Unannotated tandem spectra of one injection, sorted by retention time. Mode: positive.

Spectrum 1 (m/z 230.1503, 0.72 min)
101.9444 0.514
108.9509 0.500
115.0881 1.000
121.0274 0.892
122.9132 0.352
123.0500 0.581
124.9692 0.676
140.9917 0.419
144.9583 0.689
172.0264 0.432
184.1209 0.581
185.1701 0.406
201.0035 0.352
207.1295 0.649
207.9552 0.473
210.1621 0.689
213.0424 0.649
217.0492 0.378

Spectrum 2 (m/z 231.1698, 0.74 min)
90.0104 0.372
95.0582 0.380
97.9377 0.302
117.9234 0.357
121.1019 0.364
136.9217 0.380
161.9620 0.333
174.9884 0.333
180.9242 0.395
185.1565 0.403
187.9889 0.372
192.9793 0.349
198.0967 0.318
212.1371 0.310
221.0873 0.341
229.1474 0.651
229.2090 0.450
231.1715 1.000

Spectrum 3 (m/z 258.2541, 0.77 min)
118.0942 0.437
124.9936 0.662
131.0024 0.676
134.0540 0.451
166.9612 0.577
196.9947 0.493
199.1035 1.000
209.2198 0.211
218.9296 0.493
229.1216 0.479
235.8026 0.746
235.8851 0.183
237.0234 0.535
239.1483 0.282
243.0571 0.183
243.1347 0.338
251.1212 0.423

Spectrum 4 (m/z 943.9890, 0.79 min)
245.0499 0.256
267.1656 0.262
330.8416 0.238
404.0083 0.268
434.7968 0.226
467.9461 0.262
469.9802 0.171
496.8555 0.268
517.7502 0.152
530.8549 0.183
540.7538 0.183
567.0402 0.183
716.8857 0.256
763.9242 0.268
823.8755 0.183
836.6912 0.171
844.8618 0.091
943.9904 1.000

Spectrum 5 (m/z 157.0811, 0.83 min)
95.0814 0.408
101.9383 0.466
110.0682 0.524
131.0001 0.291
131.0661 0.155
132.0705 0.330
136.9285 0.136
139.9985 0.446
141.9573 0.427
150.9734 0.476
155.0250 0.427
157.0804 1.000

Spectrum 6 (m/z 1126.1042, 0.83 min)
114.0527 0.205
146.0578 0.265
159.0851 0.205
188.0676 1.000
189.0712 0.584
205.0467 0.232
205.0958 0.973
545.9627 0.184
577.8383 0.205
620.9933 0.270
630.8960 0.222
765.5582 0.222
813.9152 0.168
864.0922 0.243
873.3948 0.276
922.0090 0.589
923.0712 0.168
926.7206 0.211

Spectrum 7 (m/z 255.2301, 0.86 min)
97.0632 1.000
123.0830 0.552
146.9851 0.793
148.9653 0.862
151.0028 0.724
154.0503 0.621
166.0805 0.689
177.1590 0.655
195.1138 0.414
200.1663 0.811
207.1094 0.552
219.2152 0.845
223.0950 0.672
235.0880 0.552
237.1275 0.293
239.0805 0.776
239.1574 0.914
253.1164 0.483

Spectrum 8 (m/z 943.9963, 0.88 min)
240.0107 0.977
541.9484 0.837
543.4597 0.395
597.9536 0.744
689.5829 0.883
705.0480 0.790
757.1959 0.907
786.0165 1.000
789.9827 0.907
796.5460 0.767
809.8672 0.767
854.0083 0.651
887.0394 0.860

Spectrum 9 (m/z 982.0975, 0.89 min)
376.1467 0.158
398.3802 0.126
465.3754 0.126
519.1595 0.142
581.1440 0.111
647.7877 0.134
665.7798 0.111
757.5081 0.142
826.1506 0.138
854.0316 0.158
864.7949 0.213
888.8184 0.209
891.2228 0.123
921.6758 0.119
922.0071 1.000
923.0177 0.126
924.0125 0.142
943.9983 0.166

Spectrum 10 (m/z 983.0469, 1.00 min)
176.0984 0.515
181.0821 0.394
289.0006 0.384
414.2562 0.414
637.8632 0.424
655.6771 0.344
711.4932 0.333
789.6470 0.344
856.6911 0.475
888.0708 0.344
917.1078 0.475
922.0039 1.000
923.0125 0.545
923.0552 0.394
923.9771 0.354
926.9330 0.344
943.9994 0.394
979.8259 0.344

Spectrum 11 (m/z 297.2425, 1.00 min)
105.0684 0.356
189.0463 0.327
197.1036 0.481
231.1260 0.317
235.0514 0.356
236.0623 0.289
239.2383 1.000
242.8678 0.298
257.2474 0.836
277.1112 0.442
279.2165 0.394
279.2963 0.394
281.2620 0.365
282.3009 0.336
290.7149 0.433
295.1356 0.394
295.2110 0.356
297.2433 0.385

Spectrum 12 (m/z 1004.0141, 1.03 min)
205.1038 0.170
392.9610 0.134
588.6420 0.165
665.2302 0.143
799.7783 0.125
804.0273 0.179
847.7619 0.174
851.9214 0.143
852.9789 0.121
862.4962 0.179
865.5145 0.188
900.5201 0.134
922.0076 0.152
927.0176 0.125
927.6055 0.116
943.9764 1.000
944.1459 0.170
944.9847 0.125

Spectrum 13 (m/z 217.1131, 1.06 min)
127.0713 0.695
139.0770 0.779
145.1787 0.356
159.1027 0.779
170.9760 0.712
174.9673 0.627
176.0403 1.000
186.9181 0.576
193.9979 0.644
199.9355 0.559
201.8620 0.728
215.0891 0.796

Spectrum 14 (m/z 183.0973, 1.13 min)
124.0477 0.206
125.0538 0.200
137.0405 0.321
141.9551 0.503
142.9622 0.158
164.0328 0.194
181.0691 0.430
183.0982 1.000

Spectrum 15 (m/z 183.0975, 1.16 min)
113.0942 0.153
124.0477 0.236
135.0004 0.306
141.9538 0.274
151.0665 0.210
159.9650 0.299
163.9716 0.261
181.0746 0.707
181.1867 0.312
183.0950 1.000

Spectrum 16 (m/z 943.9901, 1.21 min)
205.0982 0.418
264.8257 0.039
419.0047 0.163
423.7801 0.111
434.8425 0.248
536.7631 0.163
564.9194 0.150
565.9747 0.288
641.7493 0.307
688.9927 0.216
723.6420 0.288
727.8235 0.255
758.2368 0.196
830.2167 0.144
846.8761 0.190
855.7248 0.177
882.7891 0.085
943.9894 1.000

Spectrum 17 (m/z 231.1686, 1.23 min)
96.9555 0.250
105.0684 0.395
118.0856 0.316
131.9449 0.362
156.9564 0.257
182.8567 0.230
183.1068 0.270
184.1101 0.276
187.9917 0.263
191.9772 0.368
210.9418 0.368
212.1082 0.270
213.1587 0.290
217.8709 0.257
229.0765 0.270
229.1160 1.000
229.1572 0.290
231.1656 0.474

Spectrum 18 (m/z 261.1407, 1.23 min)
121.0056 0.263
131.0480 0.290
132.1013 0.526
155.0450 0.377
162.0710 0.263
174.1051 0.149
185.0754 0.219
187.0733 0.307
190.0519 0.307
207.9179 0.351
218.0854 0.316
243.2310 0.412
244.1157 1.000
245.0842 0.377
250.2642 0.377
258.2157 0.140
261.1393 0.851

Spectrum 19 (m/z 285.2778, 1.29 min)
95.0854 0.895
103.0729 0.614
112.0280 1.000
118.0835 0.719
148.9679 0.737
192.9740 0.649
194.9807 0.737
195.9461 0.631
199.1627 0.789
223.8777 0.649
240.0542 0.596
249.1575 0.596
265.2212 0.719
265.2471 0.544
267.1953 0.596
282.1140 0.702
283.1311 0.561
283.1779 0.719

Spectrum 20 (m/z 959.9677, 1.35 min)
227.8314 0.192
227.8554 0.058
249.0601 0.188
482.9204 0.053
489.4408 0.317
489.6609 0.149
681.6999 0.188
689.6151 0.212
721.2838 0.125
724.0443 0.048
761.0677 0.226
777.4213 0.178
813.1674 0.087
822.6718 0.082
826.4833 0.197
939.4694 0.144
957.9735 0.163
959.9615 1.000

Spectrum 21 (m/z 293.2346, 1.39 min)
99.8794 0.116
142.1187 0.137
160.1314 1.000
161.1333 0.204
167.0052 0.120
173.2161 0.141
181.0769 0.116
183.0992 0.141
184.8805 0.180
192.8992 0.120
196.9361 0.141
251.1024 0.120
251.9703 0.106
273.2206 0.141
274.2181 0.141
275.2274 0.137
277.1093 0.158
280.0686 0.130

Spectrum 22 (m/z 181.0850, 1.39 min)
97.9673 0.724
112.9527 0.741
132.0295 0.379
137.0941 0.931
141.9622 1.000
144.9871 0.776
159.9751 0.707
161.9646 0.690
165.0845 0.569
165.9807 0.724
179.1060 0.828

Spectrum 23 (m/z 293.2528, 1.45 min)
145.0325 0.367
149.1962 0.350
160.1293 1.000
162.1343 0.436
173.0955 0.461
173.1296 0.539
183.1015 0.504
189.1530 0.504
195.0582 0.308
205.0611 0.239
223.1366 0.521
247.1102 0.342
247.1315 0.308
251.9670 0.197
273.0691 0.402
273.2137 0.350
274.9434 0.427
291.2309 0.479

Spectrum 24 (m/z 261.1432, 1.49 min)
130.0861 0.342
132.1003 1.000
159.0977 0.539
160.0379 0.419
174.9963 0.436
189.0682 0.410
198.0322 0.385
198.1134 0.325
203.8801 0.248
206.2454 0.111
221.0310 0.410
244.1193 0.410
245.2181 0.265
259.2559 0.316

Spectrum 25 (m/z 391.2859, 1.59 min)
149.0223 1.000
207.1697 0.379
223.0685 0.379
228.1438 0.408
278.9774 0.320
285.1033 0.311
298.1351 0.388
310.9525 0.388
319.1079 0.388
329.0995 0.379
332.8901 0.330
344.2704 0.204
347.1490 0.447
372.1745 0.427
377.3328 0.281
389.3052 0.437
389.3524 0.311
391.2827 0.466

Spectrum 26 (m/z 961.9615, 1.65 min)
267.1528 0.290
342.9423 0.430
346.9153 0.290
353.1216 0.411
356.1346 0.355
403.7765 0.336
473.9534 0.355
588.8984 0.355
617.7006 0.336
681.8292 0.402
715.3684 0.467
806.9026 0.290
868.7616 0.290
875.6672 0.346
910.4432 0.318
958.6633 0.374
959.9638 1.000
960.4263 0.299

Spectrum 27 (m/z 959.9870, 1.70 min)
164.9159 0.639
353.0807 0.689
367.9253 0.656
397.1422 0.770
522.1340 0.508
576.3667 0.541
609.2576 0.508
663.0822 0.541
705.5031 0.672
719.3983 0.590
726.9813 0.524
802.9171 1.000
817.1841 0.902
891.4196 0.541
898.2415 0.754
928.1219 0.492
950.3514 0.476
958.0045 0.754

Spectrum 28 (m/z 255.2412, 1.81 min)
117.0822 0.764
156.0279 0.364
158.0479 0.291
165.1588 0.327
165.1792 0.291
167.9711 0.746
172.1727 0.600
184.9455 0.582
195.0890 0.873
211.9634 0.491
212.0475 0.600
212.0764 0.127
219.2066 0.691
237.2167 0.909
238.2292 0.854
253.0329 0.545
253.1500 1.000

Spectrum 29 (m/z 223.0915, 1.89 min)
117.0670 0.292
121.0318 0.245
133.0306 0.286
141.9551 0.259
166.8226 0.122
182.9695 0.299
198.9604 0.252
205.0298 0.116
207.0608 0.306
209.1594 0.204
223.0938 1.000

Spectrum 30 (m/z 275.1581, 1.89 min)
111.0765 0.718
112.0806 0.496
124.9825 0.444
128.1031 0.376
129.0643 0.359
130.0475 0.333
159.0921 0.615
187.9835 0.444
195.0611 0.316
196.1075 0.342
202.0827 0.752
213.0221 0.342
214.0807 0.350
231.1140 0.359
240.1156 0.402
257.1518 1.000
257.2540 0.470
258.1485 0.308

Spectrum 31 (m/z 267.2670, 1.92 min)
110.9730 1.000
112.9503 0.644
115.0368 0.797
115.0539 0.695
130.9979 0.864
145.9688 0.729
147.0044 0.627
150.9710 0.763
156.9563 0.712
164.9541 0.695
177.0028 0.729
199.0642 0.882
207.1209 0.712
216.9641 0.847
219.0120 0.661
219.1387 0.763
233.2244 0.780
239.0591 0.966

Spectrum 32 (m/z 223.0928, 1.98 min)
102.9718 0.214
137.0557 0.186
141.9551 0.159
150.8806 0.123
159.9675 0.173
161.0618 0.268
163.0733 0.177
167.1055 0.182
172.1100 0.186
179.0634 0.159
180.0874 0.100
189.1230 0.232
205.0869 0.173
207.0065 0.127
207.0265 0.136
207.1010 0.205
217.0405 0.095
223.0935 1.000

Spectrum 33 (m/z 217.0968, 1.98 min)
115.0475 0.384
143.0741 0.303
144.0792 1.000
145.0804 0.491
147.1107 0.473
161.0390 0.312
168.0665 0.339
173.1061 0.357
177.9414 0.223
183.1045 0.268
185.0700 0.562
199.0980 0.419
209.0184 0.803

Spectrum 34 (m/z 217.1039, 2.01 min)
94.0615 0.210
99.0437 0.165
125.0960 0.161
130.0611 0.140
136.8984 0.132
140.9090 0.152
141.1665 0.177
143.0692 0.206
144.0809 0.375
155.0970 0.128
158.9497 0.173
169.0663 0.206
174.9842 0.189
183.0289 0.132
183.0976 0.165
184.1047 0.185
191.1040 0.152
217.1039 1.000

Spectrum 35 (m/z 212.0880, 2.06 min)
109.1005 0.374
150.9294 0.264
165.0921 0.417
169.1051 0.571
194.9637 0.396
195.0665 0.450
195.1116 0.626
195.1638 0.472
196.1325 0.297
212.0861 1.000

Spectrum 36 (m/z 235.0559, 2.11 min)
110.9751 1.000
122.9705 0.500
153.0787 0.323
163.9664 0.485
172.0707 0.515
175.0173 0.353
188.1226 0.147
189.0381 0.559
191.0352 0.588
196.0907 0.544
197.0701 0.838
199.0922 0.500
207.0464 0.500
207.1352 0.618
211.0544 0.794
218.1734 0.250
233.1453 0.647
235.0544 0.515

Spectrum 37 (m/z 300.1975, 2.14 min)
137.0563 0.664
141.0932 0.358
181.0473 0.381
185.0780 0.440
213.0860 0.373
234.0213 0.410
257.0593 0.448
257.2418 0.873
258.0973 0.351
261.1659 0.403
267.0648 0.425
267.1169 0.455
268.0707 0.373
282.1104 0.373
283.0002 0.388
283.1794 1.000
284.1746 0.403
298.0867 0.433

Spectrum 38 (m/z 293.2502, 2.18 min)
81.8837 0.489
113.0540 0.404
117.0864 0.425
136.0741 0.425
139.0350 0.457
139.1100 0.362
142.1264 0.500
157.0910 0.585
160.1330 1.000
161.0920 0.489
203.0996 0.596
215.0018 0.383
239.0222 0.511
239.1238 0.564
243.0851 0.447
254.1419 0.543
273.2119 0.404
275.1746 0.521

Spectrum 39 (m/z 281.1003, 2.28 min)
98.9507 0.701
123.0853 0.910
137.0568 0.522
139.1499 0.776
152.0759 0.672
153.0714 0.537
155.0028 0.687
183.0397 0.672
188.1909 0.866
207.0977 0.552
219.1093 0.776
223.9937 0.627
224.1068 1.000
233.0786 0.552
247.1603 0.731
259.0734 0.642
260.0673 0.731
263.0925 0.656

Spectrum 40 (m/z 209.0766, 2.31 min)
104.1098 0.487
109.0590 0.348
111.0968 0.165
126.9301 0.043
143.9920 0.383
144.9583 0.296
153.0591 0.217
157.0586 0.287
182.0449 0.226
191.1454 0.383
207.0694 0.391
207.0940 0.391
209.0797 1.000

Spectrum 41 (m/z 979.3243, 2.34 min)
168.0356 0.074
202.0259 0.072
235.1065 0.121
239.0193 0.081
262.0803 0.081
328.9768 0.092
330.1075 0.078
411.1375 0.081
420.1667 0.076
445.1363 0.074
497.2242 0.076
501.0611 0.109
501.1582 1.000
502.1555 0.259
821.2452 0.085
821.4562 0.074
836.7438 0.096
918.2180 0.081

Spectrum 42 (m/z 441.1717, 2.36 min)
90.1181 0.239
126.0282 0.209
129.1030 0.254
133.1684 0.269
134.9958 0.244
180.0447 0.194
180.9859 0.199
258.1518 0.204
319.9652 0.214
360.2475 0.204
376.6913 0.254
378.2804 0.199
397.1116 0.234
397.9155 0.264
401.1935 0.214
430.2735 0.214
435.8309 0.293
441.1780 1.000

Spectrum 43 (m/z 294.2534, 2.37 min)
102.0872 0.491
129.1233 0.375
142.1259 0.519
160.1300 1.000
170.0667 0.596
183.0963 0.394
185.0835 0.385
207.1181 0.423
211.0719 0.481
223.8181 0.471
232.0438 0.404
251.0709 0.596
255.0755 0.452
257.1392 0.394
259.1498 0.491
265.9832 0.442
272.8062 0.462
292.1012 0.510

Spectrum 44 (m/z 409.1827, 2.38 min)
119.0455 0.203
169.1699 0.208
198.8958 0.250
206.9291 0.198
213.1906 0.217
249.1290 0.208
253.1087 0.203
259.1022 0.250
260.1476 0.212
261.8611 0.269
332.1461 0.231
351.2059 0.264
366.1980 0.212
386.3971 0.226
390.1694 0.208
406.4561 0.283
407.1969 0.358
409.1851 1.000

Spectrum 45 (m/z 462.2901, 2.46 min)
118.0574 0.219
120.0791 0.214
132.0980 0.205
151.1153 0.210
261.1660 0.201
263.0798 0.201
279.1271 0.192
345.1421 0.317
354.8476 0.232
359.1075 0.223
359.1792 0.259
418.1497 0.259
439.2524 0.201
445.2675 1.000
454.2511 0.228
456.9058 0.223
459.5383 0.268
460.3119 0.196

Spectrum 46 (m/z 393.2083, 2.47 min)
127.0355 0.109
149.0201 0.208
152.9951 0.106
165.0640 0.106
209.0788 0.095
242.1366 0.109
247.1290 0.125
261.1595 0.134
265.1204 0.095
299.1046 0.120
302.1029 0.115
316.0260 0.099
349.1502 0.120
365.3226 0.099
375.2287 0.097
378.1796 0.104
391.0897 0.118
393.2124 1.000

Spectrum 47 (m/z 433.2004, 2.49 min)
151.0401 0.237
155.0400 0.344
156.1844 0.242
203.1421 0.192
205.1324 0.242
209.1075 0.232
216.1325 0.232
227.0928 0.197
231.1745 0.202
256.1030 0.207
267.0649 0.288
362.0399 0.237
393.1979 0.298
413.2646 0.212
415.6751 0.222
431.1282 0.258
431.1621 0.222
433.2059 1.000

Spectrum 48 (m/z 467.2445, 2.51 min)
110.9898 0.266
143.1145 0.272
165.0932 0.260
169.1310 0.324
179.0607 0.277
229.0820 0.306
229.1306 0.254
229.8783 0.260
230.9597 0.318
242.1799 0.243
267.1397 0.272
268.0903 0.243
277.1124 0.243
282.1338 0.254
283.1535 0.410
295.1974 0.260
422.9489 0.254
467.2446 1.000

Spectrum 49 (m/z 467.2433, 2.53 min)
119.0498 0.224
120.0747 0.187
121.0799 0.187
149.0260 0.224
151.0395 0.191
165.0512 0.232
175.1148 0.199
184.1046 0.187
187.0759 0.207
196.1186 0.228
209.0831 0.224
259.1598 0.289
264.8288 0.211
341.8190 0.305
365.3263 0.191
429.2253 0.183
451.2657 0.187
467.2456 1.000

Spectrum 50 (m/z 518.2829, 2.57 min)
77.0393 0.124
129.0999 0.209
132.0957 0.131
186.1157 0.119
207.0750 0.116
222.8602 0.129
265.1656 0.137
278.7976 0.162
290.0638 0.147
335.1556 0.126
352.1508 0.193
407.0980 0.119
415.2368 0.121
461.2332 0.119
474.5771 0.121
512.2670 0.217
516.6071 0.126
518.2835 1.000

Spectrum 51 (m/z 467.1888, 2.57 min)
106.0457 0.150
111.0631 0.153
183.0719 0.146
195.1026 0.153
219.1327 0.130
228.0984 0.169
243.9980 0.173
267.1396 0.113
284.1663 0.153
284.1998 0.136
325.6605 0.130
418.2227 0.136
421.8484 0.166
431.1527 0.169
449.4075 0.153
452.2173 0.120
459.4997 0.150
467.1903 1.000

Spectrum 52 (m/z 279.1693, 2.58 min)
117.0713 0.439
117.1574 0.684
123.1117 0.509
166.0831 0.561
173.8136 0.333
199.9467 0.719
204.0535 1.000
216.1148 0.667
219.0944 0.474
222.0855 0.895
222.1122 0.544
225.1416 0.509
243.1678 0.596
248.9310 0.351
251.1242 0.859
258.1675 0.439
260.0511 0.684
277.1023 0.614

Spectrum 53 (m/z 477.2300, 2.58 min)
128.0468 0.100
150.0725 0.098
163.0731 0.092
177.0292 0.090
220.0498 0.088
233.1210 0.090
240.1309 0.096
242.0745 0.100
245.1246 0.108
249.0378 0.092
265.1041 0.104
330.3458 0.088
359.1111 0.090
377.0695 0.090
382.6584 0.106
409.2207 0.092
416.9580 0.110
477.2321 1.000

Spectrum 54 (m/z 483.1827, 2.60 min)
144.8627 0.111
170.0847 0.129
182.9992 0.136
204.0819 0.121
209.0771 0.129
225.1238 0.149
225.2283 0.131
226.9998 0.106
229.9356 0.106
297.1052 0.124
309.1266 0.181
315.1223 0.272
408.2311 0.109
437.1735 0.121
444.2336 0.114
464.2899 0.109
480.9583 0.141
483.1856 1.000

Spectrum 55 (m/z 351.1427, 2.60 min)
129.1051 0.181
172.0629 0.138
217.1224 0.123
218.1176 0.096
219.0532 0.108
239.1205 0.169
242.0529 0.208
254.1354 0.165
276.2318 0.161
285.9134 0.154
300.2103 0.154
307.6906 0.254
308.1757 0.146
314.1432 0.135
321.2191 0.219
340.1984 0.123
349.1166 0.119
351.1407 1.000

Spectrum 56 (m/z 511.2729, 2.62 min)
147.0455 0.162
168.0709 0.223
171.0828 0.174
182.0717 0.182
211.1413 0.158
225.0821 0.194
234.7312 0.158
274.1917 0.162
297.1393 0.267
315.1156 0.275
316.1216 0.328
329.1535 0.206
345.1495 0.166
426.1964 0.166
482.7582 0.170
508.5274 0.198
509.0705 0.235
511.2676 1.000

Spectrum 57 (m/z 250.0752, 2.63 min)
98.9705 0.443
111.0422 0.443
126.0393 0.381
128.9650 0.567
129.0871 0.412
148.0414 0.546
156.0924 0.711
159.9926 0.392
189.0163 0.505
191.1068 0.412
192.1261 0.464
201.0091 0.412
201.1276 0.464
206.1169 0.443
212.1169 0.412
216.1383 0.546
237.0878 0.485
250.0737 1.000

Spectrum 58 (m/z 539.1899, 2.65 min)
140.9846 0.357
147.0841 0.303
156.0700 0.276
274.1224 0.286
283.1508 0.389
300.0139 0.281
303.1033 0.270
311.1488 0.292
338.0839 0.270
375.1477 0.270
439.2732 0.286
480.5149 0.395
481.8229 0.341
485.5342 0.319
502.5183 0.270
507.5008 0.270
510.2744 0.346
539.1838 1.000

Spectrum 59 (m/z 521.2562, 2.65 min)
136.0800 0.101
219.0061 0.096
284.1597 0.105
297.1598 0.105
307.1146 0.105
327.0879 0.107
387.1445 0.113
414.6898 0.105
436.0218 0.101
446.8548 0.133
458.9967 0.105
459.2397 0.107
487.2282 0.109
507.4957 0.111
512.6102 0.220
517.2252 0.119
519.6111 0.103
521.2558 1.000

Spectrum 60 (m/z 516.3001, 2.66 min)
133.0811 0.255
177.1112 0.130
195.1179 0.148
197.0618 0.174
283.1409 0.117
296.2207 0.122
353.6791 0.151
451.4689 0.166
464.5089 0.130
483.0426 0.146
485.5519 0.135
498.9117 0.120
499.2732 1.000
500.2832 0.371
501.2760 0.216
512.9438 0.127
514.3072 0.153
516.3031 0.229

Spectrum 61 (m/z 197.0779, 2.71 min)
110.1047 0.533
117.9277 0.489
137.0358 0.167
151.0444 0.411
152.9606 0.456
163.0758 0.355
168.0587 0.489
174.9858 0.456
179.0926 0.433
181.0554 0.489
181.0768 0.456
195.0333 0.600
197.0782 1.000

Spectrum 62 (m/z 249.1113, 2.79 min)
105.0521 0.210
128.1099 0.254
129.0690 0.271
141.0886 0.238
157.0670 0.282
158.0953 0.232
163.1139 0.227
169.0741 0.315
181.0795 0.227
189.0901 0.249
190.8734 0.215
191.1040 0.199
195.1000 0.238
198.0575 0.210
222.1242 0.199
230.0775 0.326
232.0668 0.265
249.1102 1.000

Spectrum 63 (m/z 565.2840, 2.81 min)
90.0501 0.191
120.0769 0.227
136.0707 0.191
182.0824 0.195
271.9915 0.211
279.0802 0.191
301.1766 0.183
401.1933 0.187
423.4155 0.195
425.1083 0.203
455.1888 0.191
475.0933 0.203
501.8672 0.275
541.8835 0.227
546.3026 0.191
562.2973 0.223
563.1636 0.386
565.2787 1.000

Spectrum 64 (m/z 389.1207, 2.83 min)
107.0482 0.303
177.0108 0.281
181.0474 0.247
207.1209 0.287
222.1568 0.253
223.0743 0.315
256.0298 0.281
275.1349 0.259
276.0798 0.292
278.9174 0.315
309.2037 0.275
340.1472 0.259
353.0805 0.247
356.1684 0.242
370.2151 0.292
375.8651 0.270
387.1583 0.365
389.1168 1.000

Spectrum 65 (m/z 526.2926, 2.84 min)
110.1006 0.326
129.0939 0.312
157.0661 0.369
173.0563 0.341
189.0600 0.369
189.0874 0.397
193.0789 0.326
267.1576 0.553
281.1386 0.348
297.0947 0.326
301.1180 0.369
380.1869 0.426
425.1167 0.312
474.9070 0.404
495.4638 0.341
498.2761 0.348
518.4978 0.326
526.2905 1.000

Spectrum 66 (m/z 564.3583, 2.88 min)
133.0815 0.097
134.0909 0.116
177.1133 0.126
221.1440 0.099
262.1446 0.112
268.1001 0.097
328.1974 0.120
337.1004 0.099
349.2655 0.103
419.1065 0.099
503.3141 0.112
530.9513 0.101
547.3344 0.536
548.3295 0.155
549.3385 0.133
550.2867 0.116
561.5710 0.106
564.3605 1.000

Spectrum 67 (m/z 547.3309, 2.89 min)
133.0827 0.440
177.1111 0.848
206.0483 0.352
221.1436 0.368
244.1069 0.376
283.1174 0.360
293.1836 0.544
301.1352 0.408
307.1660 0.368
368.1236 0.360
401.2213 0.408
478.1389 0.376
510.2925 0.408
516.2391 0.416
527.0060 0.528
532.2590 0.392
545.2017 1.000
547.3297 0.904

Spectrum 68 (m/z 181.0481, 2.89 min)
97.9929 0.082
108.1009 0.128
109.9127 0.077
121.0318 0.013
121.8388 0.106
123.0094 0.071
125.0203 0.117
135.0096 0.104
137.0288 0.137
138.0277 0.093
141.9515 0.104
142.0333 0.053
155.0301 0.066
155.0648 0.084
161.0920 0.106
165.0893 0.091
179.0713 0.113
181.0480 1.000

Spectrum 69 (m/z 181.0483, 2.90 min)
97.0633 0.104
97.9673 0.104
108.0161 0.079
119.0021 0.099
123.0041 0.136
125.0181 0.104
137.0219 0.141
141.9527 0.208
151.0616 0.022
165.0487 0.112
169.0405 0.114
171.0647 0.040
172.8653 0.136
173.8348 0.027
181.0491 1.000

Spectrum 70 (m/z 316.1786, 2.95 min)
145.0973 0.444
146.0145 0.454
155.0774 0.485
161.9342 0.454
175.0938 0.515
179.0846 0.444
196.0239 0.465
207.0293 0.444
210.1160 0.454
219.1210 0.454
232.1347 0.596
241.1343 0.525
244.1256 0.606
258.9356 0.475
287.1599 0.616
297.2044 0.556
307.1695 1.000
316.1759 0.465

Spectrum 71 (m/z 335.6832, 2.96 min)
144.0755 0.322
144.8912 0.342
167.0608 0.383
174.0814 0.356
190.0519 0.396
243.0230 0.329
243.1200 0.322
253.1720 0.309
296.1385 0.349
296.1819 0.356
316.1788 0.383
316.6789 0.604
318.1629 0.309
319.8654 0.342
324.6878 0.315
327.1670 1.000
327.6808 0.691
334.1692 0.403

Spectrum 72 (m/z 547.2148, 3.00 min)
87.9697 0.084
171.1192 0.107
177.1140 0.101
189.0956 0.101
235.0972 0.084
236.0348 0.084
247.1227 0.140
299.3042 0.094
323.1015 0.083
373.6844 0.083
427.1746 0.091
437.1652 0.087
464.2041 0.104
475.1584 0.083
496.9575 0.083
544.7055 0.129
545.2117 0.208
547.2135 1.000

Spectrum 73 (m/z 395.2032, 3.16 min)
145.0565 0.072
195.0555 0.079
213.1702 0.075
233.1180 0.082
234.1949 0.076
252.1250 0.086
263.0991 0.101
274.1455 0.103
289.1732 0.095
297.0603 0.073
300.1587 0.087
316.1711 0.075
333.0569 0.082
347.1859 0.104
363.1273 0.073
378.1872 0.086
393.1887 0.168
395.2046 1.000

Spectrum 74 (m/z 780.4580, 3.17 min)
77.0201 0.309
99.0378 0.327
157.0985 0.297
181.0420 0.279
181.0607 0.291
256.0871 0.267
265.0977 0.315
380.2295 0.273
402.1306 0.291
445.1821 0.333
478.1954 0.297
625.3703 0.309
638.3157 0.285
646.6283 0.406
656.0952 0.315
676.6116 0.333
688.2354 0.273
780.4467 1.000

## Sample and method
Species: Homo sapiens
Instrument: maXis
Method: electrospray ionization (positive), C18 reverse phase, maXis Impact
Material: skin swab
Extract: ethanol-water (1:1)
Clinical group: healthy
Project: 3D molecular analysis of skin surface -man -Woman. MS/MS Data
